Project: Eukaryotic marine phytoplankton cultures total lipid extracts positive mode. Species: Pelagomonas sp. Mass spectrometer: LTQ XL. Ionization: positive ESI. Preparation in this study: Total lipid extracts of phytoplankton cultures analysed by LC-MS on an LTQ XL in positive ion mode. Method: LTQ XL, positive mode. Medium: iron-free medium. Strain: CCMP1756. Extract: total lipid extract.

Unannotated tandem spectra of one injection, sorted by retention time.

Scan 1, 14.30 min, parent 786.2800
#Ion m/z, Int.
607.6026, 999
776.4909, 965
767.3952, 900
753.1143, 785
592.0502, 762
333.3333, 687
751.4879, 676
768.6185, 590
773.7577, 512
761.1127, 396
725.4256, 369
775.6489, 320
770.2280, 315
606.9758, 311
726.3452, 308
754.2299, 270
772.7043, 269
777.4699, 261
771.1146, 235
483.5132, 234
743.8746, 221
765.3238, 214
784.4534, 212
637.4344, 194
774.8686, 184
756.1682, 184
508.4123, 177
503.4608, 177
653.0667, 176
349.3295, 175
395.2048, 174
718.8836, 173
522.7609, 168
515.3456, 167
353.3006, 164
763.8124, 164

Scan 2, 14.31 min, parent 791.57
#Ion m/z, Int.
517.2776, 999
518.3059, 224
515.2928, 130

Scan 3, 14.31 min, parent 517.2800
#Ion m/z, Int.
243.1512, 999
241.0415, 628
355.1176, 513
203.0785, 314
185.0454, 217
258.8361, 169
461.4966, 134
427.3320, 134
300.2595, 121
433.0850, 120
244.0773, 117
299.3506, 109
462.1105, 96
419.7680, 95
413.3170, 83
499.4767, 75
259.9810, 68
426.2159, 60
200.8975, 60
328.2388, 56
172.9121, 55
473.1483, 50
297.3427, 42
356.0841, 41
306.2640, 41
409.2218, 36
443.3147, 34

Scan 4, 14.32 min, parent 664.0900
#Ion m/z, Int.
629.1812, 999
607.3672, 962
608.4135, 425
551.2767, 366
552.3625, 151
447.1761, 82
453.2095, 51
299.2108, 41
646.6572, 41
423.2731, 31

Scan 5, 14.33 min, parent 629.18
#Ion m/z, Int.
423.2175, 999
231.1743, 282
481.2039, 264
437.2412, 212
571.2031, 154
217.0963, 151
275.2136, 148
251.0492, 109
379.1147, 66
289.1767, 55
173.1444, 52
365.1166, 44
213.2269, 42
193.0815, 41

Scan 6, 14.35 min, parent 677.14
#Ion m/z, Int.
529.2057, 999
471.1351, 681
485.3373, 576
237.1351, 416
323.2365, 344
251.0404, 199
279.0329, 191
193.0529, 133
443.0240, 120
619.4507, 105
511.3400, 90
427.2124, 78
381.2123, 78
235.1167, 74
618.6094, 45
540.2888, 44
295.1729, 37
399.2353, 34
207.0746, 30

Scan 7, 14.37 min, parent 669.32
#Ion m/z, Int.
459.1681, 999
445.1521, 954
439.1288, 615
425.1434, 338
460.2089, 203
446.1772, 167
291.1695, 157
440.2253, 136
277.0581, 75
426.1398, 64
247.1455, 63
611.2095, 61
233.0095, 50

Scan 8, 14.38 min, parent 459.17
#Ion m/z, Int.
247.0381, 999
291.1630, 559
232.9971, 329
357.2397, 268
213.0705, 230
248.0548, 114
227.1301, 105
371.2508, 96
292.1279, 86
401.2125, 73
190.9608, 43
305.1720, 39
358.2593, 37

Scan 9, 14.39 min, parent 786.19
#Ion m/z, Int.
591.9671, 999
768.7611, 575
767.3514, 460
769.7590, 379
607.6299, 327
773.5234, 323
777.6675, 312
333.1812, 230
750.6824, 228
774.4634, 212
653.3414, 159
780.7134, 158
753.2419, 151
627.3433, 147
731.4190, 143
754.2755, 136
725.3286, 136
693.2783, 132
740.9670, 123
696.1564, 117
762.2718, 117
743.3782, 108
747.3321, 106
349.3791, 105
251.1414, 95
505.5211, 95
726.0187, 94
669.2902, 92
276.2043, 91
599.3333, 90
579.3524, 89
759.2418, 88
580.3539, 88
589.1238, 86
331.3166, 82
457.3273, 81

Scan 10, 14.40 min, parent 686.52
#Ion m/z, Int.
593.4183, 999
594.3895, 436
597.4545, 301
667.4021, 219
579.3787, 132
668.3501, 126
505.3966, 124
221.0919, 114
598.4677, 111
650.1706, 100
431.1384, 96
430.0917, 87
580.5266, 82
319.2417, 73
429.0776, 72
669.4177, 63
341.1364, 53
343.0730, 49
595.5187, 45
342.0347, 42
389.3979, 40
363.2784, 37
356.0908, 37
487.3036, 37
561.4873, 37
506.4367, 37
651.2708, 33
439.4854, 33
676.4619, 32
267.0909, 30

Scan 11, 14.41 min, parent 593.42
#Ion m/z, Int.
505.3373, 999
297.2177, 274
506.4312, 251
319.2434, 248
487.4094, 138
401.4047, 121
469.4142, 89
277.1662, 87
488.4319, 87
413.4373, 77
399.4086, 66
449.2710, 58
194.9881, 58
307.2771, 55
431.3600, 49
181.1861, 49
325.1387, 48
447.1573, 46
575.3425, 45
251.2922, 40
309.1753, 40
359.3220, 39
293.3136, 39
279.2676, 39
219.0762, 35
565.3746, 35
347.1846, 35
221.1387, 34
326.2799, 32
357.3031, 32
261.1832, 31
285.1618, 31
245.2256, 30
313.2892, 30
209.1606, 30
323.2480, 30

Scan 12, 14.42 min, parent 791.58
#Ion m/z, Int.
517.2886, 999
518.2952, 245
515.2933, 168
